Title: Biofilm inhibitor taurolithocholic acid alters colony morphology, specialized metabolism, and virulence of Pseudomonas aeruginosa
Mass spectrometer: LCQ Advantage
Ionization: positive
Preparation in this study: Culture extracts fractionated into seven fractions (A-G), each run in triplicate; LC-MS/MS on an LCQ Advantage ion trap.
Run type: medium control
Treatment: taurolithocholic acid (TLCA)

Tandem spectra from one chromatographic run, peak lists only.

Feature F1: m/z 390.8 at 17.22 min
strong (>30%): 148.9 278.6 166.7
medium (5-30%): 260.3 180.6
weak (<5%): 112.5 165.6 163.1 277.6

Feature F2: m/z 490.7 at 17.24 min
strong (>30%): 378.7 266.5
medium (5-30%): 410.5 491.1 404.6 394.8 248.8 377.8 484.1 283.8 395.5 407.8 245.5 230.4 409.3 298.1
weak (<5%): 445.0 463.2 460.1 422.8 264.8 332.7 280.5 432.9 406.1 401.8

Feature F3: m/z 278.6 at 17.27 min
strong (>30%): 166.6 204.6 148.8
medium (5-30%): 232.6 250.3 242.0 262.0 260.6 243.0 199.6 278.6 165.5 234.8 164.6 203.5 175.9
weak (<5%): 193.0 218.6 246.5

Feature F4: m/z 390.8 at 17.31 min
strong (>30%): 148.9 278.6 166.6
medium (5-30%): 260.3 162.9
weak (<5%): 180.7 258.9 112.4

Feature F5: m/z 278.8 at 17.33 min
strong (>30%): 204.4 166.7 148.9
medium (5-30%): 278.7 252.6 250.7 222.7
weak (<5%): 180.8 261.0 264.6 203.5 218.8

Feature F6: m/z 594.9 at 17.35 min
strong (>30%): 594.8 458.9 482.3 456.2 316.9
medium (5-30%): 499.0 478.0 566.9

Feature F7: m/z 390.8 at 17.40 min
strong (>30%): 148.9 278.6 166.7
medium (5-30%): 260.4
weak (<5%): 162.8 112.7 166.1 180.6 259.6

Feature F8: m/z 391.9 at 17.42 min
strong (>30%): 148.9 278.6 166.6 260.5
medium (5-30%): 259.7 112.5 277.9
weak (<5%): 149.9 180.6 279.8 162.9

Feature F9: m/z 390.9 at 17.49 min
strong (>30%): 148.9 278.7 166.7
medium (5-30%): 260.4 278.0
weak (<5%): 112.6 180.7 162.9

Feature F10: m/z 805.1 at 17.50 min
strong (>30%): 413.0 414.0
medium (5-30%): 715.8 782.1
weak (<5%): 726.0 710.5

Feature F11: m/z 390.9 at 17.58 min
strong (>30%): 148.9 278.6 166.6
medium (5-30%): 260.5 180.6
weak (<5%): 277.8 112.6 259.7 162.8

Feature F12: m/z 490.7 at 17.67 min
strong (>30%): 266.6 378.8 490.7
medium (5-30%): 384.3 484.4 377.3 410.4 426.2 409.4 379.8 473.0 486.5 462.8 212.5 472.0 390.5 458.6
weak (<5%): 248.9 326.8 443.8 252.4

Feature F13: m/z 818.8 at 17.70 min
strong (>30%): 725.0 782.8 819.1
medium (5-30%): 646.7 773.2 684.3 634.4 549.4 564.7 400.8 750.3 757.1 755.3 676.0

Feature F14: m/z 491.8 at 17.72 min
strong (>30%): 378.7 266.7 379.8 396.9 410.0 411.7
medium (5-30%): 415.3 222.6 361.5 445.0 394.7 267.5 395.9 331.2 350.7 366.2 419.1 377.7 470.8 285.3 166.9 478.1 417.3 203.5 414.3 334.6 477.1 281.3 407.4 282.8
weak (<5%): 406.0 288.7 413.3 391.5 473.2

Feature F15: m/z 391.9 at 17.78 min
strong (>30%): 148.9 278.6 166.7 260.3
weak (<5%): 279.5 259.0 112.4 180.6 277.7

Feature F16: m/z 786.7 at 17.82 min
strong (>30%): 775.8 759.1 588.1 722.9 640.5
medium (5-30%): 786.6 718.8 613.0 683.1 777.1

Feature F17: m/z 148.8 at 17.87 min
strong (>30%): 116.5 134.4
medium (5-30%): 148.7 129.6
weak (<5%): 84.5 115.7

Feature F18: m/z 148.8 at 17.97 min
strong (>30%): 116.5 148.7
medium (5-30%): 134.4 102.3
weak (<5%): 129.7 133.6

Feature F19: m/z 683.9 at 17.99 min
strong (>30%): 428.7 358.3
medium (5-30%): 372.5 357.4 444.7 460.0 354.8 280.8 446.6 637.5 340.9 238.6
weak (<5%): 460.6 630.5 342.8 418.6 206.8 268.6 458.7 324.9 373.8 569.9 655.1 488.6 266.9 657.3 658.2 584.1

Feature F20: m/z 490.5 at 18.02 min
strong (>30%): 378.8 266.4 418.6 408.3
medium (5-30%): 332.7 374.0 248.6 447.4 471.8 392.4 438.8 440.7 390.8 410.1 473.0 294.5 443.7 470.6 396.3 377.8 481.1 376.5 432.8 278.7 476.5 364.5
weak (<5%): 455.1 351.1

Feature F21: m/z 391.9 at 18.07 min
strong (>30%): 148.9 278.6 166.6 260.4
medium (5-30%): 112.5
weak (<5%): 279.7 259.5 180.7

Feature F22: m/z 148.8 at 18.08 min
strong (>30%): 116.6
medium (5-30%): 134.5 148.8 133.9 129.6
weak (<5%): 115.7 84.3 72.7

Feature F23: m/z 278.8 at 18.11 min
strong (>30%): 204.6 166.7
medium (5-30%): 278.5 148.9 120.6 264.6 163.1 277.2 243.5 211.9 249.6
weak (<5%): 171.5 261.0 203.5 207.9

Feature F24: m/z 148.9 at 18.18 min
strong (>30%): 116.5 148.7
medium (5-30%): 134.4 115.9
weak (<5%): 112.8 129.8 120.6

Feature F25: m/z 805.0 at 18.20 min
strong (>30%): 413.0 413.9
medium (5-30%): 444.4
weak (<5%): 734.6 758.5

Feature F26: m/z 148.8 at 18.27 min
strong (>30%): 116.6
medium (5-30%): 134.4 148.8 133.6
weak (<5%): 129.3 130.0 130.7 132.5 115.8

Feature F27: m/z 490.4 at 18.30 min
strong (>30%): 378.6 266.4 410.3
medium (5-30%): 339.8 368.4 401.2 377.5 284.2 409.4 332.6 458.9 279.6 358.4 382.3 236.3
weak (<5%): 418.5 178.8 396.1 242.4

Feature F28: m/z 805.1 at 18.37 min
strong (>30%): 412.9 413.9
medium (5-30%): 794.5 772.6 693.3 598.0 797.2 767.3 805.3 708.3
weak (<5%): 499.8

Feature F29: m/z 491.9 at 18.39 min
strong (>30%): 378.7 396.8 379.9 351.6 266.6 366.1
medium (5-30%): 364.5 410.5 420.8 154.5 371.5 383.7 409.5 397.7 267.6 423.9 394.9 469.8 361.0 200.1 350.5 492.0 271.1 235.7 334.7 349.6
weak (<5%): 464.6 178.7 403.2 245.0 352.3 265.7 482.6 445.9 248.9 294.9

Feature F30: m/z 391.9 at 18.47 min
strong (>30%): 278.7 148.9 166.6 260.3
medium (5-30%): 279.6 112.4
weak (<5%): 149.9 277.9 258.6 162.8

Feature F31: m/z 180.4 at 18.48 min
strong (>30%): 162.8 148.1 135.1
medium (5-30%): 150.5 104.8 165.2 161.8 164.3 124.8 166.5 114.0 180.7 153.1 160.7 138.3

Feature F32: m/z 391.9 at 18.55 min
strong (>30%): 278.6 148.9 166.6
medium (5-30%): 260.3 112.4
weak (<5%): 162.8 180.5 258.8

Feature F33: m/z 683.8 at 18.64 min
strong (>30%): 428.7 358.4
medium (5-30%): 354.8 372.3 298.6 460.5 284.4
weak (<5%): 268.9 342.4 386.5 459.5 282.6 626.8 267.0 444.5 254.9 297.9

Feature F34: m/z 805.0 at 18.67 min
strong (>30%): 413.0 414.0
weak (<5%): 771.0 675.5 776.3 718.7

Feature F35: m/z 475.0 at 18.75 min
strong (>30%): 352.4 380.2 394.3 334.6 362.7 365.8 474.9 366.5
medium (5-30%): 351.7 348.6 333.9 316.9 350.9 384.0 378.5
weak (<5%): 425.9 359.6 368.2 250.6 419.2 377.3 412.1 467.0 347.8 459.9 379.2 396.6 350.0 332.8 370.0 397.7 392.9

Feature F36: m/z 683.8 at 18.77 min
strong (>30%): 428.7 358.4
medium (5-30%): 354.8 372.5
weak (<5%): 357.6 282.8 268.7 428.1 284.6 444.6 460.5 370.9 238.6

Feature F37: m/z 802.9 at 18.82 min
strong (>30%): 752.1 739.0 369.8 623.0 724.5 519.0
medium (5-30%): 685.4 784.9 767.1 803.1

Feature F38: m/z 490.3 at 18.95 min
strong (>30%): 266.6 378.7 426.2 410.6 476.6 364.3 409.9 190.4
medium (5-30%): 351.7 409.0 490.1 460.2 407.2 306.5 348.8 440.5 333.0 328.7 386.3 377.7 366.7 488.2 408.2 406.5 347.7 230.5 420.5 350.5 195.9 298.6 381.7
weak (<5%): 472.9 248.9 368.2

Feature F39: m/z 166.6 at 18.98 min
strong (>30%): 119.9 148.9 134.5 152.4
medium (5-30%): 133.7 138.0 166.8 119.1 131.6 139.0 120.8 151.0 147.7
weak (<5%): 135.8

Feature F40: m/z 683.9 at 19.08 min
strong (>30%): 428.7 358.3
medium (5-30%): 354.7 372.4 460.0
weak (<5%): 268.8 563.2 284.7 298.6 638.9 324.9 312.3 224.8 460.7 238.4 602.0 220.8 440.3 446.5
